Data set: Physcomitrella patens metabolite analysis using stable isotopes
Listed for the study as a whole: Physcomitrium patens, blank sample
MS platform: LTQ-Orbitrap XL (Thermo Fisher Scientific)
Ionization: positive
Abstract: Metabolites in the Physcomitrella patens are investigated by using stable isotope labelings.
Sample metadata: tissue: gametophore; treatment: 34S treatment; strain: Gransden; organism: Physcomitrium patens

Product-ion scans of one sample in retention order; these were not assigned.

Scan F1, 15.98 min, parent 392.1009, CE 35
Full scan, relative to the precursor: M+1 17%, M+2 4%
m=126.097 i=33
m=127.079 i=26
m=127.972 i=53
m=144.052 i=797
m=145.076 i=410
m=146.038 i=999
m=306.152 i=138
m=307.308 i=373
m=308.141 i=616
m=348.153 i=25
m=349.175 i=110
m=350.187 i=259
m=375.160 i=65
m=376.224 i=158

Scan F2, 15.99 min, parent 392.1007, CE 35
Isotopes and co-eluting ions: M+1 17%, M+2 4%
m=113.024 i=11
m=126.132 i=41
m=144.006 i=999
m=145.023 i=80
m=306.114 i=519
m=307.226 i=67
m=348.180 i=150
m=349.163 i=14
m=374.110 i=88
m=375.168 i=17

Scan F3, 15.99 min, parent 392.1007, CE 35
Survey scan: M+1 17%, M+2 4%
m=113.105 i=11
m=126.062 i=43
m=127.095 i=15
m=144.077 i=999
m=145.135 i=211
m=187.101 i=10
m=306.106 i=410
m=307.171 i=212
m=348.124 i=135
m=349.124 i=82
m=374.122 i=73
m=375.133 i=54

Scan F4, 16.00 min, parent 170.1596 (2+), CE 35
m=58.003 i=246
m=58.993 i=340
m=60.092 i=73
m=140.667 i=40
m=182.105 i=27
m=238.197 i=999
m=239.336 i=129
m=252.193 i=368
m=253.285 i=47
m=266.222 i=32
m=268.292 i=20
m=280.255 i=145
m=281.251 i=41
m=282.320 i=29

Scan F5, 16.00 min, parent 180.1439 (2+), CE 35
m=57.998 i=371
m=59.005 i=487
m=60.026 i=219
m=201.164 i=160
m=202.227 i=69
m=216.162 i=740
m=217.157 i=96
m=244.215 i=75
m=258.231 i=85
m=286.201 i=999
m=287.167 i=150
m=300.222 i=475
m=301.243 i=402
m=302.313 i=94

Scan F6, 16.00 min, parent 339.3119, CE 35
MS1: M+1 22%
m=210.196 i=175
m=252.324 i=37
m=280.227 i=999

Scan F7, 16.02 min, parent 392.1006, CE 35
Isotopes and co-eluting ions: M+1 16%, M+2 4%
m=126.099 i=49
m=144.030 i=999
m=145.129 i=69
m=306.136 i=501
m=307.208 i=57
m=348.167 i=134
m=349.180 i=24
m=374.062 i=72
m=375.183 i=16

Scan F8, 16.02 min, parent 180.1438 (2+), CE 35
m=58.050 i=373
m=59.008 i=464
m=60.103 i=209
m=150.598 i=47
m=201.100 i=162
m=202.195 i=62
m=216.209 i=724
m=217.202 i=104
m=244.205 i=61
m=286.216 i=999
m=287.261 i=202
m=300.316 i=504
m=301.293 i=396
m=302.353 i=92

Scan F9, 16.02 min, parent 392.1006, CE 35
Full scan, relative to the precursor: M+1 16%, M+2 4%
m=126.049 i=45
m=127.012 i=18
m=144.053 i=999
m=145.027 i=354
m=187.097 i=11
m=306.136 i=368
m=307.135 i=395
m=348.129 i=103
m=349.237 i=133
m=374.179 i=56
m=375.234 i=66

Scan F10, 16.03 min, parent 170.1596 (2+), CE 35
m=58.026 i=243
m=59.022 i=319
m=60.096 i=109
m=140.598 i=45
m=182.208 i=19
m=209.988 i=24
m=238.212 i=999
m=239.232 i=102
m=252.280 i=383
m=253.354 i=59
m=266.228 i=28
m=280.301 i=126
m=281.337 i=38
m=282.279 i=27

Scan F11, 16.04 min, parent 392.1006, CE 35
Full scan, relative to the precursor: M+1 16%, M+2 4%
m=112.989 i=13
m=126.069 i=42
m=144.094 i=999
m=145.059 i=67
m=306.071 i=495
m=307.062 i=72
m=348.140 i=153
m=349.212 i=20
m=374.135 i=99
m=375.185 i=18

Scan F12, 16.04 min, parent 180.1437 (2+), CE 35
m=57.979 i=436
m=59.019 i=505
m=60.061 i=167
m=150.769 i=59
m=201.211 i=105
m=202.223 i=97
m=216.175 i=844
m=217.246 i=79
m=244.223 i=65
m=286.182 i=999
m=287.274 i=188
m=300.312 i=517
m=301.144 i=386
m=302.327 i=72

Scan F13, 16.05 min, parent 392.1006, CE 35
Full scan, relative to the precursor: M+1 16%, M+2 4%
m=126.078 i=37
m=127.036 i=12
m=144.045 i=999
m=145.092 i=186
m=187.127 i=11
m=306.151 i=419
m=307.142 i=196
m=348.107 i=148
m=349.118 i=68
m=374.121 i=68
m=375.127 i=40

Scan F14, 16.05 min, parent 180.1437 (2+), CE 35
m=57.980 i=315
m=59.072 i=474
m=60.096 i=181
m=150.769 i=45
m=201.179 i=138
m=202.164 i=62
m=216.200 i=675
m=217.183 i=89
m=286.220 i=999
m=287.287 i=190
m=288.385 i=45
m=300.244 i=446
m=301.138 i=371
m=302.257 i=128

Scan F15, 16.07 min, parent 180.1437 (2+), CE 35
m=58.066 i=417
m=59.051 i=453
m=60.011 i=209
m=201.157 i=121
m=202.292 i=67
m=216.188 i=707
m=217.256 i=101
m=244.331 i=66
m=286.175 i=999
m=287.259 i=211
m=288.162 i=48
m=300.321 i=514
m=301.281 i=353
m=302.287 i=130

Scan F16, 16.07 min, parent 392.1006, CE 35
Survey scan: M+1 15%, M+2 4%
m=126.081 i=41
m=144.048 i=999
m=306.204 i=515
m=348.115 i=171
m=374.159 i=93

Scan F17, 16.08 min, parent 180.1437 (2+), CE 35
m=58.058 i=353
m=59.077 i=479
m=59.993 i=251
m=150.833 i=56
m=201.128 i=141
m=202.170 i=92
m=216.150 i=688
m=217.236 i=93
m=286.195 i=999
m=287.340 i=226
m=288.251 i=88
m=300.291 i=447
m=301.178 i=389
m=302.166 i=110

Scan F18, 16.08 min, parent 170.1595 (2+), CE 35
m=57.987 i=279
m=59.006 i=371
m=60.075 i=114
m=140.733 i=77
m=182.195 i=30
m=238.202 i=999
m=239.246 i=130
m=252.229 i=502
m=253.254 i=76
m=266.244 i=33
m=268.417 i=27
m=280.270 i=215
m=281.275 i=40
m=282.282 i=39

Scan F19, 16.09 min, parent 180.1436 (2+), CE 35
m=57.987 i=357
m=59.108 i=455
m=60.104 i=161
m=201.352 i=116
m=202.277 i=80
m=210.281 i=45
m=216.167 i=812
m=217.150 i=77
m=286.254 i=999
m=287.235 i=181
m=288.312 i=75
m=300.229 i=462
m=301.231 i=402
m=302.203 i=101

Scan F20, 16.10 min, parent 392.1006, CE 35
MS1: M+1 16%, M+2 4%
m=125.993 i=46
m=127.083 i=11
m=144.036 i=999
m=306.157 i=522
m=348.189 i=182
m=374.120 i=109

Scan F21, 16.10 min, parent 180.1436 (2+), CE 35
m=58.026 i=378
m=59.038 i=490
m=60.069 i=230
m=201.163 i=138
m=202.239 i=58
m=216.177 i=728
m=217.257 i=100
m=244.289 i=46
m=286.258 i=999
m=287.261 i=185
m=288.358 i=50
m=300.350 i=506
m=301.241 i=346
m=302.242 i=85

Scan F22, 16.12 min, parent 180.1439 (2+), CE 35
m=58.010 i=438
m=58.961 i=542
m=60.001 i=214
m=150.631 i=60
m=201.106 i=158
m=202.195 i=79
m=216.124 i=849
m=217.257 i=126
m=244.214 i=53
m=286.237 i=999
m=287.238 i=205
m=300.200 i=475
m=301.176 i=432
m=302.324 i=118

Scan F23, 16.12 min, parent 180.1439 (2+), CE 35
m=58.024 i=399
m=59.027 i=529
m=60.005 i=247
m=201.221 i=160
m=202.307 i=85
m=216.160 i=845
m=217.226 i=110
m=244.219 i=56
m=286.176 i=999
m=287.363 i=160
m=288.338 i=76
m=300.361 i=636
m=301.319 i=393
m=302.305 i=116

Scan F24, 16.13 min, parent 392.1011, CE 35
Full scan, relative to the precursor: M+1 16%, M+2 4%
m=126.098 i=39
m=144.014 i=999
m=306.072 i=500
m=348.122 i=174
m=374.145 i=107

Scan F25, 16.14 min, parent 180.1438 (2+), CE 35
m=57.982 i=355
m=59.073 i=448
m=60.020 i=175
m=150.717 i=52
m=201.104 i=110
m=202.181 i=54
m=216.184 i=720
m=217.214 i=105
m=244.238 i=71
m=286.184 i=999
m=287.346 i=162
m=300.242 i=323
m=301.233 i=325
m=302.217 i=69

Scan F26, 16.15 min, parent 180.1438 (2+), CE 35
m=58.049 i=377
m=59.069 i=427
m=60.112 i=170
m=201.207 i=98
m=202.129 i=87
m=216.182 i=565
m=217.348 i=94
m=244.381 i=53
m=286.193 i=999
m=287.297 i=196
m=288.314 i=61
m=300.353 i=355
m=301.337 i=296
m=302.332 i=97

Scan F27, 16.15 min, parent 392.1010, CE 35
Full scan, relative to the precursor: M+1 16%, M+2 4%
m=126.148 i=40
m=144.034 i=999
m=263.147 i=13
m=306.218 i=543
m=348.181 i=180
m=374.162 i=102

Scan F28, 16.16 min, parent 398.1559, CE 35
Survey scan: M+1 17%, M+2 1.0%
m=294.245 i=12
m=324.265 i=12
m=336.219 i=402
m=354.218 i=999
m=380.138 i=49

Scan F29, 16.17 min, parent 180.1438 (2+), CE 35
m=58.008 i=411
m=59.015 i=425
m=60.068 i=216
m=201.210 i=138
m=202.208 i=48
m=216.166 i=655
m=217.227 i=106
m=244.165 i=71
m=286.176 i=999
m=287.298 i=135
m=288.269 i=65
m=300.296 i=365
m=301.247 i=308
m=302.253 i=103

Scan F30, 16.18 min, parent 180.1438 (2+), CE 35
m=58.046 i=406
m=58.976 i=446
m=60.026 i=202
m=150.684 i=74
m=201.125 i=146
m=202.202 i=60
m=216.193 i=813
m=217.288 i=76
m=244.370 i=53
m=286.220 i=999
m=287.258 i=230
m=300.263 i=464
m=301.177 i=356
m=302.200 i=138

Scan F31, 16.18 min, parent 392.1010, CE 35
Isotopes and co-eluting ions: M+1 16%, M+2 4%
m=126.027 i=37
m=144.040 i=999
m=263.190 i=23
m=306.116 i=510
m=348.177 i=169
m=374.060 i=103

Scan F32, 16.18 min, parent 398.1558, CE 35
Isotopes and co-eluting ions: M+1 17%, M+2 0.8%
m=324.203 i=15
m=336.222 i=383
m=354.226 i=999
m=380.277 i=42

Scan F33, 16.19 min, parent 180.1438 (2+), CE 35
m=58.024 i=421
m=58.986 i=440
m=60.104 i=226
m=201.093 i=130
m=202.260 i=107
m=216.173 i=679
m=217.157 i=125
m=244.258 i=68
m=286.236 i=999
m=287.288 i=212
m=288.248 i=33
m=300.251 i=467
m=301.242 i=264
m=302.316 i=67

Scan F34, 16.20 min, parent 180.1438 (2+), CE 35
m=58.013 i=450
m=59.044 i=454
m=60.113 i=201
m=201.077 i=123
m=202.185 i=67
m=210.220 i=34
m=216.188 i=784
m=217.253 i=148
m=244.179 i=32
m=286.229 i=999
m=287.320 i=230
m=300.285 i=476
m=301.201 i=384
m=302.275 i=147

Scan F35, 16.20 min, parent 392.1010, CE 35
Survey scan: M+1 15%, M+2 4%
m=113.021 i=10
m=126.111 i=40
m=144.042 i=999
m=187.076 i=11
m=263.109 i=24
m=306.125 i=544
m=348.122 i=182
m=374.133 i=112

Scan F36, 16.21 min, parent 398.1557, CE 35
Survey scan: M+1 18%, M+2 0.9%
m=324.240 i=12
m=336.275 i=371
m=354.187 i=999
m=380.243 i=35

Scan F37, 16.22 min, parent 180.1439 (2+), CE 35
m=58.111 i=475
m=59.008 i=497
m=60.081 i=297
m=201.312 i=148
m=202.240 i=77
m=216.246 i=782
m=217.262 i=105
m=244.390 i=99
m=286.180 i=999
m=287.318 i=211
m=288.448 i=71
m=300.297 i=560
m=301.299 i=400
m=302.140 i=140

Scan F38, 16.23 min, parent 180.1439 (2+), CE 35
m=57.993 i=352
m=59.072 i=439
m=60.138 i=185
m=150.900 i=62
m=201.189 i=121
m=202.261 i=68
m=216.120 i=591
m=217.229 i=107
m=286.233 i=999
m=287.215 i=165
m=288.172 i=66
m=300.327 i=521
m=301.248 i=359
m=302.237 i=105

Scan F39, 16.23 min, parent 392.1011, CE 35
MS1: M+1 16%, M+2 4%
m=126.096 i=49
m=144.047 i=999
m=263.174 i=24
m=306.236 i=534
m=348.161 i=159
m=374.091 i=112

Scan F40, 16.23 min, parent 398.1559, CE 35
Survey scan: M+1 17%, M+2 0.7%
m=294.270 i=11
m=324.230 i=15
m=336.190 i=354
m=354.218 i=999
m=380.123 i=44

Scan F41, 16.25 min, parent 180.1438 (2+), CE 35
m=58.024 i=407
m=59.057 i=477
m=60.088 i=225
m=201.216 i=99
m=202.245 i=54
m=216.197 i=732
m=217.169 i=129
m=244.306 i=66
m=286.171 i=999
m=287.319 i=203
m=288.265 i=99
m=300.252 i=383
m=301.213 i=396
m=302.224 i=120

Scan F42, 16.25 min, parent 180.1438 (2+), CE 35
m=57.980 i=423
m=59.051 i=462
m=60.022 i=209
m=201.162 i=130
m=202.137 i=46
m=216.185 i=910
m=217.194 i=124
m=244.200 i=70
m=286.173 i=999
m=287.226 i=202
m=288.271 i=79
m=300.339 i=536
m=301.230 i=409
m=302.258 i=183

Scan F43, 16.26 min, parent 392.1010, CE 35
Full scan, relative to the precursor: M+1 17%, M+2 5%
m=113.155 i=11
m=126.048 i=40
m=144.066 i=999
m=149.106 i=13
m=263.160 i=43
m=306.064 i=556
m=348.154 i=172
m=374.140 i=106

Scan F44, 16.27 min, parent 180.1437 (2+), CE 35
m=58.021 i=445
m=59.038 i=501
m=60.031 i=249
m=150.667 i=54
m=201.202 i=166
m=202.190 i=89
m=216.201 i=676
m=217.229 i=108
m=286.172 i=999
m=287.184 i=217
m=288.370 i=77
m=300.331 i=521
m=301.246 i=311
m=302.260 i=109

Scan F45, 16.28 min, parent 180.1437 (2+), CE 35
m=58.014 i=438
m=59.011 i=501
m=60.078 i=229
m=150.675 i=60
m=201.149 i=157
m=202.170 i=94
m=216.142 i=751
m=217.242 i=112
m=244.246 i=62
m=286.228 i=999
m=287.247 i=231
m=300.253 i=464
m=301.197 i=387
m=302.218 i=107

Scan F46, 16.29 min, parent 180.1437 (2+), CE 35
m=58.029 i=396
m=59.026 i=539
m=60.022 i=256
m=202.216 i=149
m=216.192 i=256
m=217.216 i=540
m=245.174 i=64
m=286.144 i=210
m=287.193 i=999
m=288.287 i=112
m=300.227 i=59
m=301.264 i=589
m=302.224 i=378
m=303.241 i=98

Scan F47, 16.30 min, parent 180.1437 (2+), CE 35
m=58.018 i=421
m=59.050 i=467
m=59.994 i=178
m=201.145 i=129
m=202.231 i=70
m=216.162 i=677
m=217.237 i=123
m=244.201 i=60
m=286.235 i=999
m=287.234 i=183
m=288.310 i=57
m=300.250 i=418
m=301.256 i=352
m=302.216 i=127

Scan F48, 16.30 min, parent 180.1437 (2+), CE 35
m=57.996 i=431
m=59.016 i=491
m=60.015 i=227
m=201.165 i=138
m=202.218 i=75
m=216.158 i=772
m=217.213 i=137
m=244.294 i=79
m=286.237 i=999
m=287.181 i=223
m=288.287 i=41
m=300.323 i=566
m=301.223 i=400
m=302.308 i=122

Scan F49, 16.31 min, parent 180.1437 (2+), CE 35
m=58.068 i=452
m=59.030 i=673
m=59.996 i=341
m=201.195 i=123
m=202.195 i=234
m=216.216 i=479
m=217.203 i=695
m=286.268 i=316
m=287.264 i=999
m=288.323 i=175
m=300.372 i=157
m=301.245 i=702
m=302.228 i=413
m=303.250 i=157

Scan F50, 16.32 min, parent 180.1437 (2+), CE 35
m=58.026 i=420
m=59.000 i=482
m=60.091 i=205
m=201.182 i=130
m=202.248 i=59
m=216.192 i=819
m=217.132 i=111
m=244.250 i=59
m=286.211 i=999
m=287.246 i=209
m=288.339 i=69
m=300.255 i=498
m=301.236 i=398
m=302.241 i=95

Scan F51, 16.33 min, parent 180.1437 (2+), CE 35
m=58.037 i=415
m=58.999 i=452
m=60.054 i=196
m=201.220 i=130
m=202.157 i=47
m=216.202 i=676
m=217.186 i=106
m=244.233 i=59
m=286.255 i=999
m=287.180 i=205
m=288.357 i=49
m=300.246 i=485
m=301.179 i=369
m=302.217 i=132

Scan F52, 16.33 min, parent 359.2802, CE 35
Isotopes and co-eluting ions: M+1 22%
m=244.220 i=158
m=245.198 i=314
m=301.189 i=999

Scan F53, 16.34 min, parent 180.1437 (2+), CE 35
m=58.011 i=365
m=59.030 i=598
m=60.080 i=303
m=202.169 i=104
m=216.151 i=334
m=217.212 i=594
m=286.366 i=299
m=287.228 i=999
m=288.209 i=128
m=289.418 i=70
m=300.310 i=93
m=301.269 i=575
m=302.244 i=358
m=303.256 i=125

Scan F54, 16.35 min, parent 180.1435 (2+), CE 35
m=58.006 i=371
m=59.097 i=400
m=60.022 i=223
m=201.211 i=158
m=202.255 i=83
m=216.108 i=700
m=217.311 i=112
m=244.337 i=55
m=286.216 i=999
m=287.285 i=189
m=288.331 i=51
m=300.216 i=435
m=301.197 i=309
m=302.258 i=90

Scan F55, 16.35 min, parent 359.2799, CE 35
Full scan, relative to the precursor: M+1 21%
m=244.226 i=375
m=272.240 i=115
m=300.216 i=999

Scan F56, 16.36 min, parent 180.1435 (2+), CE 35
m=57.984 i=369
m=59.031 i=470
m=60.000 i=196
m=201.266 i=106
m=202.297 i=76
m=216.181 i=664
m=217.235 i=113
m=244.183 i=51
m=286.223 i=999
m=287.220 i=205
m=288.255 i=59
m=300.188 i=448
m=301.203 i=384
m=302.349 i=105

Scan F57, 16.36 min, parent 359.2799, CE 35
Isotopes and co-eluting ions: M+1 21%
m=217.259 i=10
m=244.201 i=147
m=245.182 i=322
m=273.289 i=114
m=301.220 i=999

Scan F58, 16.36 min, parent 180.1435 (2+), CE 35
m=58.032 i=288
m=59.033 i=519
m=60.083 i=308
m=151.197 i=102
m=201.149 i=129
m=202.171 i=92
m=216.203 i=320
m=217.175 i=646
m=286.263 i=277
m=287.324 i=999
m=300.248 i=173
m=301.316 i=648
m=302.249 i=314
m=303.250 i=100

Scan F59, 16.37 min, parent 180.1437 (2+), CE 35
m=58.050 i=470
m=58.985 i=455
m=60.083 i=223
m=201.150 i=158
m=202.167 i=77
m=216.124 i=737
m=217.177 i=106
m=244.275 i=68
m=286.213 i=999
m=287.273 i=191
m=288.247 i=44
m=300.259 i=430
m=301.175 i=352
m=302.312 i=140

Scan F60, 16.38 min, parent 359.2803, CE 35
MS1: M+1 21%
m=244.194 i=367
m=272.307 i=118
m=300.213 i=999

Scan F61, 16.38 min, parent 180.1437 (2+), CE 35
m=57.973 i=404
m=59.022 i=433
m=60.016 i=204
m=201.223 i=144
m=202.215 i=82
m=216.130 i=782
m=217.247 i=146
m=244.295 i=61
m=286.179 i=999
m=287.220 i=227
m=288.340 i=60
m=300.262 i=469
m=301.203 i=394
m=302.227 i=169

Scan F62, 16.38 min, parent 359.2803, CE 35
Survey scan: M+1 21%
m=244.231 i=170
m=245.212 i=341
m=272.214 i=32
m=273.264 i=122
m=301.240 i=999

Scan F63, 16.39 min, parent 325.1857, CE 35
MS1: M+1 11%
m=109.108 i=47
m=114.119 i=75
m=127.107 i=50
m=145.084 i=424
m=163.033 i=999
m=210.183 i=19
m=266.291 i=49
m=280.246 i=18
m=307.099 i=33

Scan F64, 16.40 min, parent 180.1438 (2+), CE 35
m=58.010 i=378
m=58.970 i=519
m=60.047 i=241
m=201.217 i=139
m=202.218 i=54
m=210.217 i=65
m=216.175 i=659
m=217.183 i=110
m=286.234 i=999
m=287.190 i=193
m=288.282 i=80
m=300.195 i=511
m=301.204 i=354
m=302.326 i=109

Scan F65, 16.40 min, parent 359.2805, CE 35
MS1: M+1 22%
m=244.205 i=366
m=272.229 i=117
m=300.236 i=999

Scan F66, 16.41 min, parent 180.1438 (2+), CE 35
m=58.005 i=402
m=59.031 i=576
m=60.050 i=243
m=201.128 i=160
m=202.104 i=61
m=210.184 i=43
m=216.170 i=761
m=217.253 i=107
m=286.191 i=999
m=287.229 i=192
m=288.309 i=74
m=300.286 i=505
m=301.232 i=478
m=302.169 i=120

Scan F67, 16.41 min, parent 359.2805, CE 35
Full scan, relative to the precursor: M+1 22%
m=244.240 i=162
m=245.198 i=299
m=272.283 i=33
m=273.279 i=108
m=300.266 i=213
m=301.229 i=999

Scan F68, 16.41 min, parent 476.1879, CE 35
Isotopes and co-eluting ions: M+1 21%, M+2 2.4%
m=148.054 i=31
m=291.066 i=101
m=301.175 i=43
m=329.050 i=999
m=457.507 i=11
m=458.109 i=70

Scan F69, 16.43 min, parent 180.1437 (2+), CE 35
m=58.031 i=395
m=59.021 i=470
m=60.089 i=215
m=200.606 i=35
m=201.342 i=118
m=216.246 i=703
m=217.223 i=113
m=244.214 i=56
m=286.221 i=999
m=287.246 i=207
m=288.271 i=60
m=300.336 i=475
m=301.247 i=273
m=302.281 i=93

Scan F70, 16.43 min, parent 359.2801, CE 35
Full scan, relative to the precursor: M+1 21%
m=216.169 i=10
m=244.262 i=386
m=272.328 i=119
m=300.241 i=999

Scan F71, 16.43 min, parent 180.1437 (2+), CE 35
m=58.056 i=457
m=59.065 i=460
m=60.058 i=236
m=150.675 i=139
m=201.256 i=125
m=202.240 i=94
m=216.214 i=837
m=217.231 i=102
m=286.196 i=999
m=287.251 i=209
m=288.462 i=69
m=300.257 i=458
m=301.096 i=435
m=302.270 i=143

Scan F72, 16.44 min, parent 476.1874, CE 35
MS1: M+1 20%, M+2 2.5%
m=148.135 i=34
m=291.198 i=93
m=301.191 i=47
m=327.236 i=15
m=329.051 i=999
m=346.193 i=10
m=457.301 i=18
m=458.139 i=58

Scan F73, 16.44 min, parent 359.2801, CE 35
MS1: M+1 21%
m=244.171 i=141
m=245.224 i=267
m=273.286 i=102
m=300.260 i=203
m=301.306 i=999

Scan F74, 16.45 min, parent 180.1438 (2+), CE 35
m=58.008 i=385
m=59.032 i=463
m=60.002 i=210
m=201.248 i=130
m=202.295 i=64
m=216.154 i=662
m=217.205 i=123
m=244.251 i=58
m=286.180 i=999
m=287.249 i=191
m=288.232 i=57
m=300.327 i=440
m=301.194 i=347
m=302.263 i=113

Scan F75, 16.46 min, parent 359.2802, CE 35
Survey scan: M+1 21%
m=216.294 i=12
m=244.235 i=372
m=272.315 i=117
m=300.218 i=999

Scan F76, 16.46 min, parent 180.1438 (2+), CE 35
m=58.018 i=380
m=59.013 i=448
m=59.999 i=198
m=201.156 i=129
m=202.248 i=64
m=216.103 i=801
m=217.126 i=133
m=244.326 i=56
m=286.209 i=999
m=287.263 i=217
m=288.247 i=62
m=300.258 i=438
m=301.260 i=444
m=302.269 i=118

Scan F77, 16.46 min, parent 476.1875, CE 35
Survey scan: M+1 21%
m=148.056 i=34
m=291.111 i=98
m=301.167 i=48
m=327.322 i=20
m=329.008 i=999
m=457.486 i=24
m=458.147 i=59

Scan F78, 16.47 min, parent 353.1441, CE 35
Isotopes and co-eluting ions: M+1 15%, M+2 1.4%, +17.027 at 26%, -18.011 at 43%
m=105.012 i=11
m=195.113 i=10
m=223.188 i=11
m=224.129 i=18
m=231.177 i=37
m=249.053 i=73
m=291.000 i=24
m=298.783 i=15
m=309.232 i=15
m=317.081 i=164
m=334.375 i=156
m=335.044 i=999
m=336.059 i=31
m=344.325 i=41

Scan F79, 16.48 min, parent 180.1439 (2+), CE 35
m=57.977 i=388
m=58.992 i=493
m=60.051 i=213
m=163.092 i=54
m=201.174 i=150
m=202.173 i=67
m=216.166 i=700
m=217.172 i=106
m=286.222 i=999
m=287.189 i=170
m=288.282 i=75
m=300.258 i=388
m=301.244 i=389
m=302.264 i=117

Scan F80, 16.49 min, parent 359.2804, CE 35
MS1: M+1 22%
m=216.237 i=11
m=244.221 i=368
m=272.256 i=106
m=300.237 i=999

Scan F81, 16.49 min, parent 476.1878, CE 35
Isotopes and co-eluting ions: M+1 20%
m=148.178 i=34
m=291.128 i=101
m=301.199 i=51
m=327.140 i=11
m=329.091 i=999
m=457.370 i=10
m=458.114 i=60

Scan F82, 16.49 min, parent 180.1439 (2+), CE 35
m=58.019 i=383
m=59.005 i=466
m=60.026 i=187
m=201.164 i=111
m=202.214 i=81
m=216.181 i=735
m=217.117 i=104
m=244.169 i=58
m=286.197 i=999
m=287.291 i=234
m=288.325 i=47
m=300.294 i=523
m=301.230 i=429
m=302.194 i=128

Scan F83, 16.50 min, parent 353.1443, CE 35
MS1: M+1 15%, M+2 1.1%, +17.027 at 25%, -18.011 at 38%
m=105.114 i=14
m=222.131 i=12
m=223.034 i=14
m=224.147 i=18
m=231.091 i=25
m=249.037 i=111
m=291.178 i=11
m=299.069 i=21
m=309.079 i=15
m=316.904 i=170
m=334.968 i=999
m=336.037 i=34
m=343.313 i=12
m=344.189 i=35

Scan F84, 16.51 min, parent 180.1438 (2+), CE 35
m=57.970 i=444
m=59.031 i=476
m=60.050 i=209
m=163.117 i=72
m=201.185 i=112
m=216.154 i=749
m=217.247 i=116
m=244.276 i=64
m=286.230 i=999
m=287.203 i=175
m=288.246 i=55
m=300.327 i=506
m=301.314 i=306
m=302.355 i=134

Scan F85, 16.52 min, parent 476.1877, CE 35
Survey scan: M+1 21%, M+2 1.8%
m=148.145 i=35
m=291.051 i=92
m=301.123 i=46
m=329.069 i=999
m=457.542 i=20
m=458.200 i=47

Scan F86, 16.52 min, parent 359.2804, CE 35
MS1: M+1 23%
m=216.267 i=11
m=244.200 i=388
m=272.201 i=118
m=300.229 i=999

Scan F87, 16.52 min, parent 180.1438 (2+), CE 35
m=58.015 i=416
m=59.002 i=472
m=60.077 i=214
m=201.168 i=153
m=202.299 i=55
m=216.175 i=847
m=217.256 i=101
m=244.214 i=60
m=286.181 i=999
m=287.303 i=213
m=288.279 i=65
m=300.271 i=583
m=301.197 i=440
m=302.236 i=119

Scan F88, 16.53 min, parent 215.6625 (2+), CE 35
m=72.026 i=78
m=127.151 i=60
m=130.047 i=999
m=131.059 i=42
m=173.180 i=21
m=186.296 i=59
m=207.121 i=310
m=207.742 i=65
m=225.127 i=142
m=284.207 i=604
m=285.282 i=38
m=358.342 i=20
m=359.362 i=66
m=413.324 i=23

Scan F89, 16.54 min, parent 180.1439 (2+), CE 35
m=58.022 i=408
m=59.021 i=425
m=60.106 i=210
m=163.113 i=89
m=201.229 i=105
m=202.078 i=82
m=216.199 i=719
m=217.309 i=103
m=244.284 i=60
m=286.237 i=999
m=287.168 i=160
m=300.253 i=389
m=301.238 i=340
m=302.243 i=105

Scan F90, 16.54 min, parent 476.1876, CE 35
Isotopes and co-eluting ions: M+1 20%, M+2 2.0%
m=148.066 i=34
m=291.078 i=98
m=301.137 i=46
m=329.032 i=999
m=458.015 i=63

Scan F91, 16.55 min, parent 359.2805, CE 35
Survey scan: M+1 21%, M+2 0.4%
m=216.235 i=10
m=244.184 i=364
m=272.296 i=108
m=300.228 i=999
